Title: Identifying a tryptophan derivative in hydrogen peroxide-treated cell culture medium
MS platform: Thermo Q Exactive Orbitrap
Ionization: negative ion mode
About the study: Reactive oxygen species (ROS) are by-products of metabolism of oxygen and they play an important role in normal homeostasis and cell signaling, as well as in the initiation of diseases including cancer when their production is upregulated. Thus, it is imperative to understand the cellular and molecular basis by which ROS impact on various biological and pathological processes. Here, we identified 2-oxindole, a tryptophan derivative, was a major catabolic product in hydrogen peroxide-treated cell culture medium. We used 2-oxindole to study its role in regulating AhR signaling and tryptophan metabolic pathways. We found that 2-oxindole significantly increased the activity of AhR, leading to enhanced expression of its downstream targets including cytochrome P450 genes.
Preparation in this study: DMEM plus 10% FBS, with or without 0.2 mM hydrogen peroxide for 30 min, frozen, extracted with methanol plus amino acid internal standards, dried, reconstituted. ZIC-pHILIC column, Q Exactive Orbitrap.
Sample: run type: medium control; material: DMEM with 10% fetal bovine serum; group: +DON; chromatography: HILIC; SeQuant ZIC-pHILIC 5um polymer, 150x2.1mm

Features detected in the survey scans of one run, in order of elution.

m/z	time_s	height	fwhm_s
83.010	239	3.2e4	48
107.060	239	2.9e4	71
126.055	239	2.5e4	32
185.070	239	2.2e4	73
358.880	239	2.1e4	12
205.084	239	2.0e4	12
158.081	239	2.0e4	36
294.111	239	2.0e4	13
239.140	239	1.9e4	9
189.041	239	1.8e4	9
209.045	240	4.1e4	44
226.092	240	2.8e4	69
219.099	240	2.2e4	23
201.097	240	2.2e4	28
213.097	240	2.0e4	23
320.896	240	1.7e4	19
158.071	242	1.3e5	69
231.100	242	5.6e4	94
141.020	242	3.1e4	41
162.041	242	2.8e4	99
181.973	242	2.7e4	11
238.109	242	2.4e4	13
153.041	242	2.3e4	36
162.086	242	2.1e4	12
247.095	242	2.1e4	36
224.069	242	1.8e4	13
143.035	243	8.6e4	35
93.028	243	4.2e4	19
83.038	243	3.2e4	67
129.045	243	2.7e4	53
132.083	243	2.4e4	80
145.082	243	1.9e4	8
236.094	243	1.7e4	12
164.020	246	9.0e4	24
107.016	246	8.2e4	23
107.056	246	7.2e4	23
91.006	246	4.4e4	11
174.954	246	2.3e4	22
155.045	246	2.0e4	15
188.065	246	1.7e4	23
184.967	247	3.2e4	56
259.095	248	2.5e4	45
190.062	248	2.4e4	82
276.100	248	2.1e4	20
280.095	248	2.0e4	24
103.029	248	1.8e4	15
244.103	248	1.8e4	11
106.060	251	1.8e5	17
112.014	251	2.0e4	11
132.048	252	5.3e4	28
91.039	252	3.9e4	8
152.038	252	3.7e4	23
188.986	252	3.0e4	9
375.031	252	2.3e4	12
124.052	252	2.2e4	8
234.077	254	1.8e4	12
128.016	255	3.5e4	35
135.970	255	1.9e4	16
195.968	258	1.4e5	15
134.865	258	5.3e4	15
282.111	258	5.0e4	47
132.019	258	4.8e4	49
250.085	258	4.4e4	16
106.100	258	4.1e4	13
105.981	258	3.9e4	37
191.076	258	3.5e4	84
194.973	258	3.4e4	15
132.030	258	3.3e4	43
192.077	258	3.3e4	60
172.040	258	3.2e4	37
110.071	258	3.2e4	92
131.060	258	3.0e4	113
279.111	258	2.8e4	42
166.081	258	2.6e4	9
208.062	258	2.4e4	43
185.154	258	2.4e4	113
294.111	258	2.3e4	17
162.086	258	2.3e4	20
156.031	258	2.2e4	34
102.063	258	2.2e4	26
273.111	258	2.1e4	13
271.131	258	2.1e4	12
77.013	258	2.1e4	16
180.957	258	2.0e4	19
280.132	258	1.9e4	15
132.867	260	1.7e5	20
125.899	260	1.6e5	19
125.898	260	1.2e5	15
194.868	260	1.1e5	11
154.941	260	9.2e4	19
196.866	260	9.1e4	12
180.015	260	7.6e4	31
205.867	260	7.2e4	11
293.920	260	6.8e4	12
204.934	260	6.4e4	19
205.832	260	6.4e4	11
223.798	260	6.2e4	13
295.918	260	6.0e4	11
221.800	260	5.9e4	12
197.967	260	5.2e4	16
